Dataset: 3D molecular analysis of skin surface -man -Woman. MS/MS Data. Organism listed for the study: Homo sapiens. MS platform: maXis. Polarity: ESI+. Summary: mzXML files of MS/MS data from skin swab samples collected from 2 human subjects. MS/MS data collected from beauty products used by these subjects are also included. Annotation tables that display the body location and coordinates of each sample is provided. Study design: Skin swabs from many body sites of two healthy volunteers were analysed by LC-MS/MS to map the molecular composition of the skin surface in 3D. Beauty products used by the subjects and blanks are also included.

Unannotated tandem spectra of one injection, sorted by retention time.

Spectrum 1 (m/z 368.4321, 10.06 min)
strong (>30%): 368.4267
medium (5-30%): 147.1171 155.0928 203.1802 268.2639 301.2056 302.2051 329.1125 329.2505 366.1960
weak (<5%): 165.1637 193.1331 281.2029 291.3088 308.2678 324.3254 329.2894 356.7724 366.2759 366.3445 366.7864

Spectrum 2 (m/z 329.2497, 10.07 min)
strong (>30%): 268.2563 289.1495 292.2299 326.3743 327.1085 327.1553 327.2099 327.3821
medium (5-30%): 152.0671 327.2381

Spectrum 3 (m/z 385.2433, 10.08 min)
strong (>30%): 155.1348 225.2321 269.0902 343.2006 383.1842 383.2771 383.3195
medium (5-30%): 111.0411 113.0579 127.0817 157.0789 183.1796 229.2213 243.0713 259.0988 261.1495 272.0785 295.1348 307.2447 324.3202 327.1873 339.2054 347.1339 367.3578 382.3858 383.1422 383.2384 383.4432

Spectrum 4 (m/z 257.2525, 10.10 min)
strong (>30%): 97.0971 103.0702 107.0867 111.0621 117.0893 120.9922 125.0953 140.9820 145.0247 145.1565 156.9916 158.9824 173.0652 183.0368 187.1679 199.9334 203.0318 215.0240 215.8914 217.8753 219.2118 220.2136 223.9944 224.1622 227.1233 230.2557 237.2245 255.0820

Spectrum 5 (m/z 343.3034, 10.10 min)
strong (>30%): 240.2331
medium (5-30%): 241.2363 341.2660
weak (<5%): 95.0812 101.0563 109.1007 123.1092 129.0484 157.0614 157.8779 192.8758 210.1472 213.0910 214.1525 221.0174 240.2700 275.1790 279.2273 285.0729 286.2858 287.2001 301.7448 303.3299 309.2184 321.2470 341.1908 341.3552 341.3926

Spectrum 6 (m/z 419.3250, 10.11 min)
strong (>30%): 127.1491 148.0961 149.0196 150.0306 250.1708 254.2598 275.1561 293.1727 296.3087 321.1439 339.3082 341.1911 341.2793 350.8774 360.2912 363.1446 403.4019 405.4307 417.2056 417.3400
medium (5-30%): 353.2556 403.2741 417.1571

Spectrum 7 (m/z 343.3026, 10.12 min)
strong (>30%): 240.2332 241.2300 341.2705
medium (5-30%): 129.0521 241.2631 301.2130 340.3573 340.3976 341.3528 343.3040
weak (<5%): 198.2238

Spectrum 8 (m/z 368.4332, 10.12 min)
strong (>30%): 268.2652 368.4283
medium (5-30%): 119.0804 167.0996 226.2098 245.7778 297.2479 301.2169 309.1626 324.3266 325.3510 329.2331 350.3148 366.1768 366.2681
weak (<5%): 264.9902 322.2645 334.1817 351.3285

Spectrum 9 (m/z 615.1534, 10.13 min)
strong (>30%): 253.0620 287.0082 310.3078 325.2828 329.2640 355.0605 357.0693 369.3821 371.2392 385.2513 403.9817 413.9608 440.3720 482.3785 498.3060 568.4770 575.4532 611.4644 611.9659 612.1894 612.4659 612.5128 612.9561 613.1923 613.3494 613.4461 613.4932 613.5546

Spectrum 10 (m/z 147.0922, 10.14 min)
strong (>30%): 103.9542 104.0454 105.0558 105.9500 106.0640 121.9629 123.9634 124.9642 131.9615 132.0692 133.9581 134.9639
medium (5-30%): 104.9559 105.9736 122.9658 123.9852 131.0582 132.1241 133.0681 144.9793

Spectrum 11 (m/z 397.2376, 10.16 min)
strong (>30%): 329.2416
medium (5-30%): 258.1263 283.1481 296.3049 296.9976 312.1331 330.2558 332.4018 332.9535 349.2543 352.3699 395.2074

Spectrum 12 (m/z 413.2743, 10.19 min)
strong (>30%): 189.0294 243.0747 257.2576 265.9662 301.1414 302.1411 329.2477 371.1763 411.3030
medium (5-30%): 147.8348 173.8884 344.1490 390.1763 397.4139 410.4646 411.2726 411.4750
